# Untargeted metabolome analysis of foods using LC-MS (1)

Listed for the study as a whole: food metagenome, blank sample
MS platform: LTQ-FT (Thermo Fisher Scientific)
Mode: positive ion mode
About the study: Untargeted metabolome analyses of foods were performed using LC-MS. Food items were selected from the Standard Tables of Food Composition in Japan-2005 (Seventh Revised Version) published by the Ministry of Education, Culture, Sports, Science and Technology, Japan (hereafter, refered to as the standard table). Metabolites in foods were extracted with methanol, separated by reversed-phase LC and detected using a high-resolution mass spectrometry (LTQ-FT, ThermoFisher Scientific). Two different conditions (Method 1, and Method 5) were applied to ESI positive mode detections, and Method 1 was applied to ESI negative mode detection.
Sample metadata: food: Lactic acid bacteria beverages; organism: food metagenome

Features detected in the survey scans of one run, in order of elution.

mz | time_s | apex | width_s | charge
732.049 | 2540 | 4.7e4 | 12 | 3
751.065 | 2540 | 2.4e4 | 12 | 3
613.772 | 2540 | 2.3e4 | 25 | -
789.128 | 2540 | 1.5e4 | 17 | -
873.970 | 2542 | 2.4e4 | 12 | 2
974.973 | 2542 | 2.1e4 | 21 | -
1007.960 | 2544 | 4.8e4 | 12 | 2
715.797 | 2544 | 2.1e4 | 15 | 2
940.492 | 2546 | 4.0e4 | 15 | 2
1430.689 | 2546 | 3.5e4 | 12 | 1
742.805 | 2546 | 2.1e4 | 12 | 2
627.664 | 2546 | 1.6e4 | 12 | 3
955.459 | 2546 | 1.6e4 | 10 | -
857.431 | 2546 | 1.5e4 | 49 | -
871.899 | 2548 | 2.5e4 | 14 | 2
979.003 | 2548 | 2.4e4 | 13 | 2
633.362 | 2548 | 2.1e4 | 14 | 2
955.257 | 2548 | 1.6e4 | 12 | -
554.781 | 2551 | 1.7e4 | 13 | 2
934.460 | 2553 | 2.2e4 | 14 | -
690.520 | 2555 | 2.6e4 | 19 | -
934.210 | 2555 | 2.2e4 | 11 | 2
789.162 | 2555 | 1.9e4 | 19 | -
922.846 | 2555 | 1.5e4 | 17 | -
661.828 | 2555 | 1.5e4 | 12 | 2
730.866 | 2557 | 6.3e4 | 13 | 2
730.843 | 2557 | 3.0e4 | 15 | 2
665.685 | 2557 | 2.6e4 | 13 | 3
964.498 | 2557 | 2.5e4 | 17 | 2
1322.697 | 2557 | 1.7e4 | 11 | 1
998.025 | 2558 | 5.0e4 | 13 | 2
814.470 | 2558 | 2.4e4 | 11 | 1
447.572 | 2560 | 5.7e4 | 11 | 3
1340.708 | 2560 | 3.6e4 | 11 | 1
613.785 | 2560 | 2.9e4 | 22 | -
552.408 | 2560 | 2.0e4 | 22 | -
816.949 | 2560 | 1.8e4 | 13 | 2
728.879 | 2562 | 2.5e4 | 13 | 2
861.475 | 2562 | 2.2e4 | 13 | 1
931.487 | 2564 | 2.3e4 | 12 | 2
778.419 | 2566 | 2.2e4 | 13 | 2
752.924 | 2570 | 2.1e4 | 18 | 2
902.465 | 2572 | 2.0e4 | 11 | 1
570.812 | 2577 | 2.0e4 | 14 | 2
700.355 | 2577 | 1.6e4 | 18 | 2
941.495 | 2581 | 4.7e4 | 13 | 2
926.932 | 2581 | 2.8e4 | 13 | 2
897.977 | 2581 | 2.6e4 | 13 | 2
987.680 | 2581 | 1.6e4 | 35 | -
649.846 | 2583 | 5.2e4 | 11 | 2
690.493 | 2583 | 2.6e4 | 9 | -
613.775 | 2583 | 2.6e4 | 13 | -
627.832 | 2583 | 2.2e4 | 13 | -
1112.570 | 2583 | 2.0e4 | 13 | -
628.333 | 2584 | 3.1e4 | 13 | -
987.514 | 2584 | 2.0e4 | 24 | -
987.846 | 2584 | 1.6e4 | 21 | -
940.984 | 2584 | 1.5e4 | 21 | -
1298.733 | 2586 | 3.0e4 | 14 | 1
1014.524 | 2586 | 1.7e4 | 21 | -
953.509 | 2586 | 1.6e4 | 12 | -
943.515 | 2588 | 5.2e4 | 12 | 1
1085.060 | 2588 | 1.9e4 | 28 | 3
597.301 | 2588 | 1.6e4 | 10 | -
1177.964 | 2588 | 1.6e4 | 10 | 3
690.521 | 2590 | 3.6e4 | 19 | -
910.431 | 2590 | 3.4e4 | 10 | 2
613.797 | 2590 | 3.2e4 | 30 | -
930.622 | 2590 | 2.5e4 | 22 | -
902.447 | 2590 | 2.5e4 | 13 | 2
789.163 | 2590 | 2.4e4 | 19 | -
987.346 | 2590 | 2.2e4 | 23 | -
552.419 | 2590 | 2.2e4 | 22 | -
930.768 | 2590 | 1.9e4 | 18 | -
1112.239 | 2590 | 1.8e4 | 23 | 2
394.588 | 2590 | 1.8e4 | 15 | -
953.339 | 2590 | 1.7e4 | 18 | 2
953.921 | 2590 | 1.7e4 | 5 | -
606.952 | 2590 | 1.5e4 | 9 | -
176.700 | 2590 | 1.4e4 | 9 | -
607.288 | 2591 | 5.0e4 | 13 | 3
690.499 | 2591 | 3.4e4 | 31 | -
1058.053 | 2591 | 2.7e4 | 24 | -
789.133 | 2591 | 2.6e4 | 22 | -
933.831 | 2591 | 2.3e4 | 7 | -
894.461 | 2591 | 2.0e4 | 10 | 2
552.400 | 2591 | 2.0e4 | 20 | -
960.673 | 2591 | 2.0e4 | 24 | -
601.965 | 2591 | 1.9e4 | 13 | 3
394.576 | 2591 | 1.8e4 | 27 | -
930.339 | 2591 | 1.8e4 | 15 | -
424.927 | 2591 | 1.7e4 | 22 | -
1214.616 | 2591 | 1.6e4 | 11 | 1
1104.770 | 2591 | 1.5e4 | 29 | -
460.336 | 2591 | 1.5e4 | 20 | -
920.649 | 2591 | 1.4e4 | 22 | -
607.808 | 2593 | 3.6e4 | 11 | 2
1085.230 | 2593 | 2.7e4 | 20 | 3
960.338 | 2593 | 2.5e4 | 17 | -
1073.510 | 2593 | 2.0e4 | 17 | 2
